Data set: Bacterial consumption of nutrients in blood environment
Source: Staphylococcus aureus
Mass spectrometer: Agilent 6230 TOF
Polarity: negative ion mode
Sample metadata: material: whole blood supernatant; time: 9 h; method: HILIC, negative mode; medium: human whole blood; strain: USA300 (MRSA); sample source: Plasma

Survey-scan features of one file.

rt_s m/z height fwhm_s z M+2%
225 111.864 1.1e4 20 - -
225 439.241 9.4e3 20 1 -
226 235.957 2.8e4 89 - -
226 172.833 1.7e4 73 - -
226 103.001 1.3e4 104 - -
226 218.961 8.7e3 15 - -
226 369.121 8.3e3 13 - -
226 445.137 7.3e3 21 - -
226 209.935 6.9e3 15 - -
227 232.939 9.2e3 30 - -
227 268.902 9.1e3 48 - -
227 224.043 7.4e3 19 - -
227 400.908 6.0e3 18 - -
228 352.901 9.7e3 13 - -
228 267.117 9.7e3 6 - -
228 255.821 8.5e3 44 - -
228 277.904 7.7e3 19 - -
228 193.938 7.4e3 73 - -
229 241.940 3.1e4 53 - -
229 236.927 1.0e4 6 - -
229 162.969 8.8e3 28 - -
229 286.938 6.0e3 5 - -
230 321.914 1.8e4 48 - -
230 240.938 1.2e4 17 - -
230 137.962 7.1e3 13 - -
231 570.134 2.2e4 18 1 -
231 264.940 1.2e4 32 - -
231 204.980 9.8e3 47 - -
231 254.923 9.6e3 10 - -
231 451.126 6.6e3 9 - -
232 197.961 1.7e4 20 - -
232 270.921 9.2e3 11 - -
232 379.155 7.0e3 57 - -
233 116.929 2.3e4 85 - -
233 223.949 2.0e4 83 - -
233 238.926 1.9e4 18 - -
233 296.893 1.8e4 59 - -
233 320.916 1.2e4 46 - -
234 215.919 1.1e4 66 - -
234 356.890 9.0e3 15 - -
234 203.972 6.0e3 36 - -
235 164.956 1.4e4 117 - -
235 301.073 1.1e4 7 - -
235 525.228 1.0e4 16 - -
235 379.085 9.5e3 19 - -
235 172.048 8.0e3 32 - -
235 243.936 6.3e3 24 - -
235 163.964 6.1e3 54 - -
235 404.106 6.0e3 16 - -
236 301.925 3.1e4 54 - -
236 258.916 1.7e4 84 - -
236 840.532 1.5e4 19 1 -
236 168.835 1.3e4 59 - -
236 236.924 1.2e4 10 - -
236 267.118 1.1e4 4 - -
236 374.879 7.9e3 21 - -
236 277.908 7.9e3 22 - -
236 425.161 7.3e3 16 - -
236 387.116 6.9e3 15 - -
236 273.946 6.0e3 9 - -
237 303.921 1.9e4 55 - -
237 222.942 1.2e4 13 - -
237 260.911 7.1e3 68 - -
237 355.908 6.3e3 10 - -
238 370.901 2.2e4 16 - -
238 328.186 1.6e4 22 - -
238 275.932 1.2e4 15 - -
238 1021.608 1.1e4 9 - -
238 218.958 8.1e3 9 - -
238 390.867 7.0e3 15 - -
239 178.942 2.7e4 93 - -
239 850.558 2.6e4 18 1 -
239 293.908 2.3e4 26 - -
239 278.902 1.6e4 66 - -
239 391.184 9.7e3 25 - -
239 918.543 7.3e3 24 1 -
240 162.838 2.4e4 75 - -
240 230.008 1.2e4 19 - -
240 164.835 8.4e3 76 - -
240 1095.458 6.1e3 14 1 -
241 242.092 8.1e3 16 - -
241 209.020 8.1e3 16 - -
242 160.841 2.5e4 79 - -
242 255.029 1.8e4 15 - -
242 824.543 1.3e4 17 1 -
242 420.130 7.8e3 18 - -
242 405.226 7.1e3 4 - -
242 383.139 6.4e3 13 - -
243 852.569 1.8e4 39 1 -
243 282.991 1.7e4 7 - -
243 364.163 1.6e4 50 - -
243 842.540 1.5e4 21 - -
243 291.918 1.4e4 16 - -
243 318.920 1.0e4 41 - -
243 902.525 8.8e3 30 - -
243 814.515 8.6e3 16 1 -
243 148.971 8.4e3 9 - -
243 374.882 8.1e3 15 - -
243 189.006 8.0e3 38 - -
243 215.874 7.7e3 81 - -
243 235.089 7.4e3 8 - -
243 164.007 5.9e3 16 - -
244 362.943 7.5e3 19 - -
244 366.158 6.7e3 25 - -
245 236.919 1.2e4 20 - -
245 254.945 1.0e4 7 - -
245 962.528 9.3e3 38 - -
245 280.104 6.6e3 22 - -
246 894.546 2.4e4 17 1 -
246 633.324 2.3e4 36 - -
246 884.517 1.6e4 18 - -
246 133.942 1.4e4 9 - -
246 843.546 1.3e4 23 - -
246 356.895 1.2e4 25 - -
246 874.492 9.4e3 18 - -
246 202.096 8.9e3 14 - -
246 936.491 8.7e3 21 1 -
246 350.161 8.0e3 35 - -
246 425.165 7.7e3 24 - -
246 129.015 6.7e3 7 - -
247 878.531 2.1e4 18 1 -
247 198.927 1.6e4 80 - -
247 382.092 7.2e3 7 - -
247 540.142 6.7e3 23 - -
247 946.519 6.6e3 18 1 -
247 183.008 6.2e3 14 - -
247 901.508 5.9e3 12 - -
248 259.124 5.9e3 25 - -
249 282.996 1.8e4 14 - -
249 240.938 1.2e4 12 - -
249 541.138 9.8e3 17 - -
249 844.552 8.5e3 49 1 -
249 634.329 8.0e3 35 - -
249 885.524 7.5e3 19 - -
249 876.502 7.5e3 36 - -
249 280.107 7.3e3 17 - -
249 225.053 6.2e3 22 - -
250 539.137 2.5e4 24 - -
250 348.168 1.8e4 34 - -
250 375.186 8.0e3 28 - -
250 601.138 7.5e3 19 - -
250 801.553 7.5e3 42 - -
250 952.505 6.8e3 40 1 -
251 549.166 2.0e4 16 1 -
251 195.934 1.1e4 46 - -
251 236.922 1.0e4 7 - -
251 617.153 8.9e3 19 - -
251 248.040 7.9e3 29 - -
251 374.887 6.4e3 17 - -
251 607.126 6.1e3 15 - -
251 161.041 6.0e3 18 - -
251 489.126 5.8e3 45 - -
252 296.976 7.7e3 47 - -
252 277.905 7.7e3 10 - -
253 160.961 1.5e4 67 - -
253 896.559 1.2e4 43 1 -
253 800.542 1.1e4 22 - -
253 257.046 8.4e3 13 - -
253 305.056 7.4e3 23 - -
253 954.511 6.7e3 40 - -
254 217.027 1.3e4 35 - -
254 886.526 1.0e4 40 - -
255 162.966 7.2e3 5 - -
256 278.114 1.4e4 44 - -
256 820.549 9.7e3 50 1 -
256 232.940 8.7e3 31 - -
256 284.964 8.3e3 13 - -
256 880.546 7.7e3 28 - -
257 1037.991 8.9e3 43 - -
257 299.926 7.5e3 78 - -
257 351.063 7.2e3 7 - -
257 887.532 6.4e3 46 - -
258 240.938 1.1e4 13 - -
258 1022.491 1.1e4 14 - -
259 256.931 2.0e4 13 - -
259 245.027 9.0e3 47 - -
259 279.078 8.4e3 14 - -
259 964.542 6.6e3 39 - -
259 289.136 6.2e3 24 - -
260 222.050 2.9e4 55 - -
260 220.955 1.5e4 38 - -
260 217.024 1.3e4 8 - -
260 355.915 1.1e4 33 - -
260 195.933 1.1e4 33 - -
260 277.910 8.6e3 14 - -
260 327.173 8.6e3 14 - -
260 855.565 8.6e3 15 - -
260 795.534 8.2e3 40 - -
260 202.101 7.7e3 11 - -
260 242.089 7.5e3 7 - -
260 912.511 6.3e3 31 - -
260 918.527 5.9e3 22 - -
261 158.990 2.4e4 148 - -
261 871.550 1.7e4 40 - -
261 860.517 1.5e4 36 - -
261 224.046 1.3e4 41 - -
261 503.154 6.4e3 22 - -
261 1006.521 5.9e3 36 - -
262 300.066 2.2e4 53 - -
262 293.922 1.8e4 11 - -
